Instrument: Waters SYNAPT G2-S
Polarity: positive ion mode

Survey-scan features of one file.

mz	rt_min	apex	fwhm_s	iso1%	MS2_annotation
697.2097	6.16	1.9e3	17	-
309.2164	6.16	1.8e3	69	-
800.2448	6.22	6.8e3	72	-
281.1057	6.22	5.6e3	17	-
344.9984	6.22	5.0e3	37	11
526.3103	6.22	4.2e3	29	32
237.1168	6.22	3.0e3	24	-
134.1177	6.22	2.4e3	90	-
583.3211	6.30	2.2e4	15	31
341.3037	6.30	1.2e4	15	24
565.3109	6.30	6.2e3	15	-
639.2852	6.30	3.3e3	36	25
526.3140	6.30	2.6e3	32	51
601.3319	6.30	2.2e3	15	-
623.3126	6.30	2.2e3	64	41
137.0460	6.36	9.8e5	20	5
291.0692	6.36	3.1e4	29	12
269.0875	6.36	2.5e4	17	14
110.0349	6.36	2.1e4	24	4
119.0354	6.36	2.0e4	24	6
559.1475	6.36	1.3e4	24	25	C20H24N8NaO10+
159.0276	6.36	1.2e4	29	7
537.1660	6.36	8.5e3	20	26
575.1219	6.36	6.0e3	29	29
327.1398	6.36	3.4e3	17	-
581.3049	6.36	3.3e3	45	-
235.0137	6.36	3.0e3	24	-
150.0774	6.36	2.9e3	20	-
120.0192	6.36	2.7e3	20	-
153.0408	6.36	2.2e3	15	-
339.2889	6.36	2.0e3	15	-
304.1316	6.36	1.9e3	17	-
596.3521	6.36	1.8e3	12	28
232.1541	6.41	9.3e4	20	11
305.1599	6.41	9.5e3	15	18
173.0806	6.41	9.0e3	20	-
555.2891	6.41	3.1e3	15	-
313.2729	6.41	3.0e3	44	-
240.2319	6.41	2.6e3	89	-
666.3892	6.41	2.1e3	29	-
307.0433	6.50	1.2e5	32	13
175.0016	6.50	5.5e3	32	-
329.0252	6.50	3.8e3	32	-
577.2773	6.50	3.0e3	29	34
836.2341	6.50	2.3e3	40	-
120.0810	6.55	1.6e5	17	8	C8H10N+
103.0544	6.55	2.1e4	17	10
166.0864	6.55	1.2e4	17	-
118.0653	6.55	1.2e4	29	-
149.0599	6.55	2.2e3	17	-
241.9982	6.55	1.9e3	12	-
382.1782	6.63	6.1e4	24	19
338.1887	6.63	2.6e4	29	21
185.0980	6.63	1.0e4	24	13
623.3515	6.63	2.3e3	25	-
112.0506	6.63	2.1e3	13	-
645.3296	6.69	9.2e3	20	46
623.3436	6.69	6.4e3	20	33
132.1019	6.69	5.1e3	25	11
462.2660	6.69	3.5e3	17	-
613.2782	6.69	2.8e3	17	-
683.2850	6.69	2.0e3	25	-
140.1072	6.69	1.9e3	15	-
547.3549	6.69	1.7e3	13	-
533.3242	6.69	1.7e3	17	-
158.1177	6.77	9.9e5	20	8	C8H16NO2+
188.0705	6.77	3.9e4	15	12
146.0600	6.77	2.2e4	15	10
420.1336	6.77	1.2e4	24	19
144.0807	6.77	8.0e3	15	11
621.3301	6.77	4.8e3	32	27
170.0600	6.77	3.8e3	20	15
196.0734	6.77	3.7e3	15	-
159.0914	6.77	2.5e3	15	21
180.0994	6.77	2.5e3	15	-
112.1121	6.77	1.9e3	15	-
142.0648	6.77	1.7e3	15	-
170.0810	6.83	9.1e3	12	-	C8H12NO3+
404.1595	6.83	4.5e3	29	-
273.1193	6.83	4.2e3	17	-
317.1089	6.83	3.8e3	17	-
332.2061	6.83	3.2e3	17	-
281.0086	6.83	1.7e3	17	-
255.0907	6.89	2.3e4	15	16
301.1426	6.89	7.3e3	12	-
211.1009	6.89	5.9e3	12	-
126.0914	6.89	5.8e3	15	-
208.0134	6.89	3.0e3	17	-
276.1796	6.89	2.8e3	17	-
416.2573	6.89	1.8e3	12	-
244.0786	6.97	1.5e4	17	-
260.0526	6.97	1.2e4	13	-
230.0697	6.97	5.7e3	17	11
293.0465	6.97	3.6e3	17	-
214.0918	6.97	2.7e3	17	26
323.1231	6.97	2.4e3	20	-
176.0658	6.97	2.3e3	17	-
514.3326	6.97	2.0e3	17	-
126.0552	6.97	1.8e3	16	-
138.0550	7.03	7.0e3	21	-
186.0761	7.03	1.7e3	16	-
104.1072	7.11	1.6e5	40	6
144.1020	7.11	6.4e4	16	7
182.0580	7.11	4.8e3	16	17
156.0422	7.24	5.0e4	23	5
257.1467	7.24	1.9e4	16	10	C10H22N2NaO4+
235.1652	7.24	5.1e3	16	-
218.1384	7.24	4.7e3	20	-
200.0765	7.24	2.5e3	20	-
118.0864	7.30	6.8e5	32	5
140.0684	7.30	2.8e4	20	7
152.0568	7.30	2.7e4	16	10
153.0407	7.30	1.0e4	20	-
273.1207	7.30	6.5e3	20	12	C10H22KN2O4+
322.0535	7.30	5.9e3	15	-
216.0539	7.30	5.9e3	20	-
112.0525	7.30	4.5e3	23	-
220.1178	7.30	4.0e3	12	-
136.0143	7.30	2.8e3	16	-
110.0348	7.30	2.4e3	16	-
251.0083	7.30	2.3e3	16	-
306.0808	7.30	2.3e3	12	-
228.9522	7.36	2.8e3	25	-
133.0318	7.44	3.9e3	20	-
240.1086	7.50	2.1e3	16	-
799.2442	7.63	7.7e3	32	66
195.0362	7.63	3.8e3	20	-
141.0481	7.71	6.6e3	20	7
282.0660	7.71	3.5e3	20	-
811.0205	7.71	2.4e3	25	-
178.1434	7.71	2.4e3	28	-
230.1858	7.77	1.4e4	12	-
200.1215	7.77	1.3e4	16	-
276.1797	7.77	9.2e3	15	-
229.1543	7.77	5.6e3	52	-
244.1109	7.77	3.6e3	16	-
100.0759	7.77	2.5e3	16	-
216.1703	7.83	9.5e3	15	-
208.1694	7.83	6.8e3	85	20
283.1217	7.83	2.0e3	25	-
364.9028	7.91	3.5e3	37	-
348.9286	7.91	2.7e3	37	-
281.1058	7.91	2.0e3	17	-
138.0551	7.97	1.5e5	21	8
120.1022	7.97	1.1e5	17	6
102.0916	7.97	4.4e4	17	7
201.9333	7.97	5.2e3	40	-
134.1178	7.97	3.7e3	37	-
119.1178	7.97	3.0e3	12	-
174.1124	7.97	2.2e3	21	-
262.1645	8.05	6.2e4	21	14
122.0714	8.05	1.9e4	17	6
144.0479	8.05	1.5e4	17	-
379.1418	8.05	8.0e3	17	-
335.1525	8.05	7.3e3	17	-
265.1112	8.05	6.4e3	21	-	C12H17N4OS+
185.9596	8.05	3.8e3	48	-
848.9794	8.05	2.8e3	25	-
233.0630	8.05	2.7e3	33	-
124.0244	8.05	2.6e3	97	-
212.1024	8.05	2.2e3	21	-
310.9635	8.05	2.0e3	44	-
169.9858	8.05	1.7e3	48	-
204.1230	8.11	3.8e5	17	9
145.0498	8.11	3.5e4	17	7
160.0968	8.11	7.0e3	20	-
281.0487	8.11	4.2e3	24	18
398.0193	8.11	2.9e3	37	25
310.9680	8.11	2.9e3	32	-
435.9819	8.11	2.7e3	32	-
216.0539	8.11	2.5e3	17	-
141.0659	8.11	2.3e3	28	-
451.9559	8.11	2.3e3	37	-
473.9378	8.11	2.2e3	44	-
326.9433	8.11	2.1e3	20	-
686.0087	8.11	1.9e3	32	-
118.0649	8.11	1.9e3	15	-
413.9994	8.19	1.8e4	25	10
136.0758	8.19	1.8e4	15	9
119.0494	8.19	1.0e4	15	-
165.0549	8.19	9.8e3	15	-
123.0443	8.19	9.2e3	15	-
398.0297	8.19	8.3e3	20	-
539.0183	8.19	7.4e3	25	-
163.9780	8.19	6.2e3	25	-
182.0813	8.19	5.2e3	15	-
523.0442	8.19	4.9e3	28	16
811.0293	8.19	4.1e3	28	25
148.0040	8.19	4.0e3	25	-
401.2491	8.19	3.3e3	17	-
273.0052	8.19	3.1e3	37	-
273.0185	8.19	3.1e3	28	-
795.0536	8.19	2.4e3	32	-
541.0160	8.19	1.8e3	25	-
126.0222	8.24	1.0e5	25	3
108.0116	8.24	1.7e4	28	4
773.0732	8.24	1.6e4	20	21
288.9839	8.24	1.4e4	25	-
251.0361	8.24	9.2e3	20	-
376.0502	8.24	9.0e3	20	-
